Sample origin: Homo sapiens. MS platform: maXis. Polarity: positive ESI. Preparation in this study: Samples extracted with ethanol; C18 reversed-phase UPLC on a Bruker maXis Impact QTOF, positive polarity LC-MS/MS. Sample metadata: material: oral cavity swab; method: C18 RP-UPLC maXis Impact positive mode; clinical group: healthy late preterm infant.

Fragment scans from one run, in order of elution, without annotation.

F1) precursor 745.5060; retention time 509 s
mass_to_charge <- c(89.0608, 184.0719, 308.2942, 309.2805, 310.2828, 311.2834, 365.1355, 603.5312, 743.4393, 743.4721, 743.5134, 745.5074)
rel_int <- c(1, 8, 1, 2, 2, 1, 1, 1, 1, 1, 1, 100)

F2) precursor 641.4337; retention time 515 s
mass_to_charge <- c(81.0325, 99.0826, 117.0900, 133.0867, 157.1037, 175.1308, 176.1358, 186.1230, 233.1728, 297.2769, 313.1960, 325.1981, 326.2027, 331.2067, 337.1032, 338.1057, 389.2480, 390.2587, 447.2962, 505.3326, 563.3676, 621.4156, 622.4200, 638.4141, 638.9281, 639.3757, 639.4330, 641.4343)
rel_int <- c(1, 1, 3, 1, 1, 2, 1, 1, 1, 3, 1, 7, 1, 1, 4, 1, 1, 1, 2, 1, 1, 1, 1, 1, 1, 1, 1, 100)

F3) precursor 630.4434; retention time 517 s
mass_to_charge <- c(99.0813, 108.0846, 115.0756, 117.0910, 157.1040, 157.1232, 175.1328, 176.1362, 186.1239, 233.1731, 255.1527, 313.1950, 314.1959, 331.2074, 371.2380, 389.2524, 390.2499, 447.2901, 448.2942, 487.3185, 505.3332, 506.3373, 545.3680, 563.3769, 564.3750, 619.4012, 621.4175, 627.4432)
rel_int <- c(16, 11, 21, 100, 20, 20, 76, 18, 16, 34, 13, 32, 11, 40, 20, 79, 18, 44, 25, 16, 55, 17, 12, 41, 11, 11, 38, 15)

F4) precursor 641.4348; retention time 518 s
mass_to_charge <- c(87.0461, 115.0734, 117.0900, 157.1045, 175.1299, 186.1235, 215.1432, 233.1736, 305.1533, 313.1999, 325.1968, 326.2032, 331.2064, 337.1032, 338.1019, 389.2498, 447.2933, 503.3130, 505.3286, 545.3663, 563.3729, 564.3896, 621.4144, 622.4206, 638.4191, 639.3775, 639.4333, 641.4344)
rel_int <- c(1, 1, 3, 1, 1, 1, 1, 1, 1, 1, 7, 1, 1, 3, 1, 3, 2, 1, 2, 1, 2, 1, 2, 1, 2, 1, 1, 100)

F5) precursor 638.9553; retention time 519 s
mass_to_charge <- c(87.0456, 99.0814, 115.0751, 117.0915, 157.1038, 175.1314, 233.1762, 303.1420, 313.1949, 325.1972, 326.1974, 331.2054, 337.1004, 338.1059, 389.2533, 429.2839, 447.2896, 448.2876, 505.3320, 563.3752, 564.3770, 621.4209, 622.4149, 635.4331, 635.4788, 637.3186, 637.3823, 637.4518)
rel_int <- c(15, 19, 15, 83, 36, 55, 17, 14, 22, 100, 19, 18, 72, 17, 33, 16, 52, 21, 35, 45, 15, 15, 16, 19, 16, 15, 18, 27)

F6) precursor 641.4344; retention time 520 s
mass_to_charge <- c(117.0907, 157.1020, 175.1329, 186.1255, 233.1721, 255.1552, 273.1718, 313.1984, 325.1967, 326.1995, 331.2022, 332.2150, 337.1030, 338.1102, 387.2359, 389.2513, 390.2474, 447.2943, 505.3345, 563.3752, 621.4233, 638.3637, 638.4208, 638.9230, 639.3810, 639.4335, 641.4346)
rel_int <- c(3, 1, 2, 1, 2, 1, 1, 1, 7, 1, 1, 1, 7, 1, 1, 2, 1, 2, 3, 2, 1, 1, 1, 1, 1, 1, 100)

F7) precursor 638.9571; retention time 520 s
mass_to_charge <- c(81.0310, 87.0412, 115.0763, 117.0912, 157.1022, 175.1321, 186.1223, 233.1739, 297.2793, 325.1971, 326.1982, 331.2073, 337.1002, 353.1875, 389.2480, 447.2891, 505.3293, 506.3375, 563.3793, 601.3976, 621.4130, 635.4384, 636.3982, 637.3571, 637.4150)
rel_int <- c(9, 8, 38, 42, 11, 23, 10, 20, 16, 100, 19, 18, 71, 11, 18, 22, 14, 11, 17, 8, 12, 8, 18, 11, 19)

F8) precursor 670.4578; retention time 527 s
mass_to_charge <- c(117.0913, 157.1018, 175.1332, 186.1227, 233.1701, 255.1565, 273.1909, 313.1953, 325.1993, 331.2094, 337.1074, 365.1332, 366.1403, 389.2527, 390.2588, 429.2864, 447.2939, 448.2994, 505.3366, 563.3763, 564.3729, 621.4163, 667.3953, 667.4433, 667.5074, 667.9316, 668.4556, 670.4564)
rel_int <- c(3, 1, 2, 2, 1, 1, 1, 1, 2, 2, 1, 4, 2, 2, 1, 1, 2, 1, 1, 2, 1, 2, 1, 1, 2, 1, 1, 100)

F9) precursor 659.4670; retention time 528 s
mass_to_charge <- c(87.0463, 99.0808, 115.0750, 117.0915, 157.1021, 157.1202, 175.1326, 186.1234, 233.1732, 255.1589, 291.2142, 313.1995, 331.2070, 371.2399, 389.2532, 390.2528, 429.2791, 447.2930, 448.2996, 487.3281, 505.3328, 506.3355, 561.3558, 563.3770, 564.3829, 621.4197, 657.4621, 659.4600)
rel_int <- c(8, 16, 10, 100, 10, 16, 68, 14, 24, 13, 8, 9, 13, 14, 41, 8, 8, 36, 11, 7, 47, 11, 11, 31, 12, 27, 12, 10)

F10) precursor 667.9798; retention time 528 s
mass_to_charge <- c(81.0330, 99.0830, 115.0743, 117.0921, 157.1044, 157.1221, 175.1321, 186.1208, 215.1479, 233.1756, 291.2154, 313.1963, 325.1987, 331.2116, 365.1351, 371.2395, 389.2507, 429.2912, 447.2911, 448.2960, 505.3338, 506.3414, 563.3801, 603.4113, 621.4215, 622.4262, 661.4528, 665.4255)
rel_int <- c(21, 17, 27, 100, 38, 39, 74, 43, 27, 60, 29, 30, 38, 37, 80, 33, 88, 16, 64, 22, 59, 21, 69, 16, 50, 20, 21, 22)

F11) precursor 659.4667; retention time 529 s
mass_to_charge <- c(81.0333, 87.0471, 99.0803, 108.0859, 115.0754, 117.0916, 157.1030, 157.1215, 175.1321, 186.1247, 233.1745, 255.1543, 313.1989, 331.2067, 371.2394, 389.2498, 390.2561, 429.2828, 447.2931, 448.2957, 503.3211, 505.3338, 506.3393, 563.3729, 564.3823, 621.4183, 622.4215, 657.4539)
rel_int <- c(11, 17, 20, 15, 19, 100, 26, 18, 61, 16, 20, 16, 27, 26, 11, 59, 14, 12, 61, 16, 9, 57, 14, 37, 11, 32, 10, 11)

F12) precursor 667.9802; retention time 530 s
mass_to_charge <- c(81.0313, 99.0807, 115.0755, 117.0915, 137.1077, 157.1029, 157.1219, 175.1325, 186.1238, 233.1746, 278.9883, 291.2166, 313.1973, 325.1970, 331.2078, 365.1357, 389.2495, 390.2556, 407.2005, 429.2835, 447.2924, 448.2975, 505.3336, 506.3347, 563.3760, 564.3755, 621.4218, 622.4279)
rel_int <- c(18, 22, 18, 100, 16, 31, 25, 64, 47, 40, 14, 21, 22, 25, 47, 42, 68, 19, 25, 14, 59, 14, 64, 15, 48, 16, 45, 15)

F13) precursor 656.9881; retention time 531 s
mass_to_charge <- c(87.0446, 99.0803, 108.0857, 115.0751, 117.0910, 157.1035, 157.1223, 175.1325, 186.1217, 233.1745, 255.1586, 305.1556, 313.1960, 331.2064, 371.2410, 389.2499, 390.2529, 429.2834, 447.2946, 448.2944, 505.3340, 506.3344, 563.3817, 564.3802, 619.4042, 621.4177, 622.4227, 655.4398)
rel_int <- c(18, 18, 19, 73, 100, 18, 31, 62, 18, 38, 15, 16, 28, 23, 17, 62, 15, 18, 91, 15, 72, 17, 62, 12, 13, 57, 14, 12)

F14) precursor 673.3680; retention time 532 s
mass_to_charge <- c(407.2033, 408.2097, 617.3041, 669.9502, 670.4564, 670.9594, 671.4593, 673.3702)
rel_int <- c(12, 2, 3, 8, 100, 79, 34, 25)

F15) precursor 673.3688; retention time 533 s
mass_to_charge <- c(407.2033, 408.2046, 617.3060, 669.4457, 669.9477, 670.4556, 670.9586, 671.4605, 673.3691)
rel_int <- c(10, 3, 3, 2, 19, 100, 77, 32, 22)

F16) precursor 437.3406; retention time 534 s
mass_to_charge <- c(107.0853, 109.1002, 121.1012, 133.0976, 149.0954, 149.1327, 159.1157, 163.1142, 173.1315, 184.0719, 187.1462, 189.1646, 215.1775, 216.1439, 233.1884, 243.2105, 287.2384, 299.1938, 401.3338, 419.3302, 420.3339, 437.3402)
rel_int <- c(1, 1, 1, 1, 1, 1, 1, 1, 1, 1, 1, 1, 1, 1, 1, 1, 1, 1, 1, 2, 1, 100)

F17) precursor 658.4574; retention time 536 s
mass_to_charge <- c(97.0636, 99.0819, 115.0753, 116.0784, 117.0905, 133.0858, 157.1052, 157.1206, 173.1168, 175.1327, 185.1150, 233.1751, 255.1549, 289.2015, 311.1792, 313.1916, 329.1913, 369.2226, 387.2364, 389.2507, 445.2790, 447.2879, 503.3181, 561.3650, 619.4018, 655.4263, 655.9336, 656.4322)
rel_int <- c(10, 5, 100, 9, 16, 6, 6, 10, 13, 12, 8, 7, 6, 7, 18, 5, 16, 9, 19, 8, 20, 6, 14, 9, 9, 44, 25, 14)

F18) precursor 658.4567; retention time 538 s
mass_to_charge <- c(81.0331, 87.0449, 97.0681, 115.0749, 117.0915, 156.0961, 157.1234, 173.1151, 175.1318, 231.1595, 233.1727, 289.1953, 311.1818, 312.2951, 337.1067, 369.2255, 387.2348, 427.2614, 445.2779, 446.2747, 503.3142, 561.3542, 619.4015, 632.9294, 655.4330, 655.9360, 656.4346, 656.9347)
rel_int <- c(4, 5, 8, 48, 3, 4, 8, 7, 7, 4, 4, 3, 7, 4, 4, 5, 12, 4, 13, 4, 7, 5, 4, 4, 100, 66, 31, 9)

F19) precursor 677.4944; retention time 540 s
mass_to_charge <- c(87.0462, 99.0811, 108.0862, 115.0760, 117.0915, 118.0946, 137.1077, 157.1217, 175.1327, 233.1723, 243.0947, 337.1038, 338.1059, 365.0667, 365.1348, 366.1382, 367.1420, 674.4832, 675.4637)
rel_int <- c(6, 5, 9, 5, 17, 2, 3, 5, 11, 3, 2, 48, 8, 3, 100, 19, 2, 2, 2)

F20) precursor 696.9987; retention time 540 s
mass_to_charge <- c(99.0808, 108.0869, 115.0747, 117.0911, 137.1046, 157.1225, 175.1323, 176.1312, 186.1238, 233.1747, 291.2179, 311.2930, 313.1999, 331.2065, 371.2383, 389.2491, 390.2507, 447.2925, 448.2987, 505.3351, 506.3334, 561.3589, 563.3727, 621.4149, 622.4190, 679.4616, 693.4659, 695.4635)
rel_int <- c(12, 15, 24, 100, 12, 23, 72, 12, 37, 57, 14, 22, 22, 36, 19, 64, 14, 73, 16, 57, 17, 13, 42, 25, 13, 16, 20, 13)

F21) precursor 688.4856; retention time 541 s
mass_to_charge <- c(81.0321, 87.0456, 99.0807, 108.0865, 115.0756, 117.0915, 157.1222, 175.1321, 186.1235, 233.1728, 313.1983, 331.2096, 371.2390, 389.2488, 390.2563, 429.2817, 447.2921, 448.2949, 505.3332, 506.3359, 563.3771, 564.3742, 621.4180, 622.4239, 679.4550, 680.4641, 686.4526, 686.9532)
rel_int <- c(17, 15, 20, 20, 27, 100, 30, 79, 20, 43, 35, 27, 15, 77, 16, 19, 87, 20, 64, 21, 42, 15, 49, 17, 23, 19, 28, 14)

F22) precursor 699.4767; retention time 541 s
mass_to_charge <- c(87.0460, 99.0800, 115.0764, 117.0913, 157.1016, 175.1322, 184.0734, 186.1245, 233.1740, 255.1576, 311.2948, 313.1962, 331.2086, 371.2363, 389.2513, 390.2537, 447.2914, 448.2948, 505.3360, 506.3367, 563.3762, 564.3848, 621.4166, 679.4604, 680.4663, 696.4650, 697.4650, 699.4767)
rel_int <- c(1, 1, 1, 4, 1, 3, 3, 2, 2, 1, 1, 1, 1, 1, 3, 1, 4, 1, 3, 1, 3, 1, 2, 1, 1, 1, 1, 100)

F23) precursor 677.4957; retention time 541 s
mass_to_charge <- c(87.0446, 99.0810, 108.0862, 115.0750, 117.0912, 118.0920, 137.1063, 157.1216, 159.1346, 166.1273, 175.1327, 176.1359, 233.1724, 337.1038, 338.1073, 365.1351, 366.1379, 367.2644, 675.4861)
rel_int <- c(9, 7, 14, 8, 18, 2, 5, 9, 2, 3, 12, 2, 7, 44, 5, 100, 20, 2, 3)

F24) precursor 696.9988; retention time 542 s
mass_to_charge <- c(99.0819, 115.0758, 117.0913, 157.1043, 157.1206, 175.1319, 186.1230, 215.1440, 233.1765, 255.1562, 313.1969, 331.2085, 371.2434, 389.2509, 429.2813, 447.2919, 448.2950, 505.3340, 506.3374, 563.3773, 564.3741, 621.4176, 622.4167, 679.4605, 680.4681, 693.4547, 694.4560, 695.4603)
rel_int <- c(21, 31, 100, 31, 33, 70, 58, 17, 54, 16, 28, 41, 24, 91, 17, 81, 17, 87, 21, 52, 21, 55, 19, 55, 22, 23, 25, 51)

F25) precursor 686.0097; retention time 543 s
mass_to_charge <- c(87.0446, 99.0807, 108.0865, 115.0753, 117.0910, 157.1041, 157.1217, 175.1318, 186.1215, 233.1744, 291.2169, 313.2007, 331.2040, 371.2383, 387.2338, 389.2498, 390.2542, 447.2918, 448.2939, 505.3347, 561.3583, 563.3768, 564.3799, 619.4091, 621.4166, 622.4147, 679.4589, 680.4645)
rel_int <- c(12, 18, 19, 39, 100, 24, 32, 67, 20, 31, 12, 25, 32, 16, 13, 62, 14, 77, 13, 61, 12, 40, 16, 11, 42, 14, 32, 12)

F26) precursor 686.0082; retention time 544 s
mass_to_charge <- c(87.0444, 99.0811, 108.0860, 115.0752, 117.0911, 118.0953, 137.1066, 157.1195, 175.1328, 186.1219, 233.1744, 255.1570, 313.1972, 331.2101, 371.2414, 387.2345, 389.2486, 429.2762, 445.2781, 447.2922, 503.3183, 505.3330, 563.3753, 619.3984, 621.4183, 622.4177, 677.4399, 679.4567)
rel_int <- c(15, 36, 14, 88, 100, 13, 18, 29, 72, 14, 45, 20, 31, 34, 17, 20, 74, 19, 23, 82, 22, 70, 62, 17, 43, 13, 13, 39)

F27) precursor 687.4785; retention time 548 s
mass_to_charge <- c(97.0658, 99.0825, 115.0750, 117.0906, 156.0961, 157.1203, 173.1181, 175.1309, 185.1165, 231.1580, 233.1747, 311.1834, 329.1935, 387.2303, 389.2448, 445.2757, 447.2941, 503.3121, 504.3182, 505.3373, 561.3600, 563.3811, 621.4155, 679.4616, 684.4536, 684.9598, 685.4567, 685.9699)
rel_int <- c(11, 11, 100, 21, 9, 13, 22, 15, 9, 8, 8, 15, 14, 25, 12, 23, 17, 12, 7, 8, 11, 9, 10, 9, 32, 23, 16, 7)

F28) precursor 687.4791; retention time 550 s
mass_to_charge <- c(115.0757, 117.0917, 175.1330, 185.1145, 311.1838, 387.2317, 389.2477, 445.2803, 447.2900, 503.3192, 561.3580, 619.3942, 621.4197, 661.4547, 684.4546, 684.9547, 685.4554, 685.9575, 687.4764)
rel_int <- c(16, 3, 3, 2, 4, 3, 2, 6, 3, 4, 3, 3, 2, 3, 100, 69, 32, 11, 2)

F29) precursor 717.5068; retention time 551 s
mass_to_charge <- c(81.0329, 99.0807, 115.0752, 117.0909, 157.1020, 157.1180, 175.1315, 184.0722, 186.1221, 233.1732, 313.1971, 331.2087, 389.2494, 390.2515, 409.2653, 438.2849, 447.2928, 467.3102, 496.3292, 505.3331, 563.3736, 564.3770, 575.5078, 621.4203, 622.4211, 679.4578, 680.4626, 715.5129)
rel_int <- c(17, 23, 32, 100, 37, 24, 88, 71, 37, 51, 32, 38, 86, 21, 19, 23, 87, 16, 17, 77, 60, 17, 20, 60, 16, 44, 21, 20)

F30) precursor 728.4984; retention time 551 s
mass_to_charge <- c(117.0915, 157.1013, 157.1231, 175.1321, 184.0715, 186.1243, 215.1428, 233.1735, 313.1982, 331.2052, 361.2728, 371.2395, 389.2503, 447.2908, 505.3333, 563.3689, 564.3790, 621.4198, 679.4633, 680.4626, 724.4708, 724.9655, 725.4924, 725.8317, 725.9696, 726.1674, 726.4948, 728.4973)
rel_int <- c(4, 3, 1, 4, 2, 2, 1, 2, 1, 1, 1, 1, 3, 3, 5, 3, 1, 2, 2, 1, 1, 5, 9, 8, 3, 5, 3, 100)
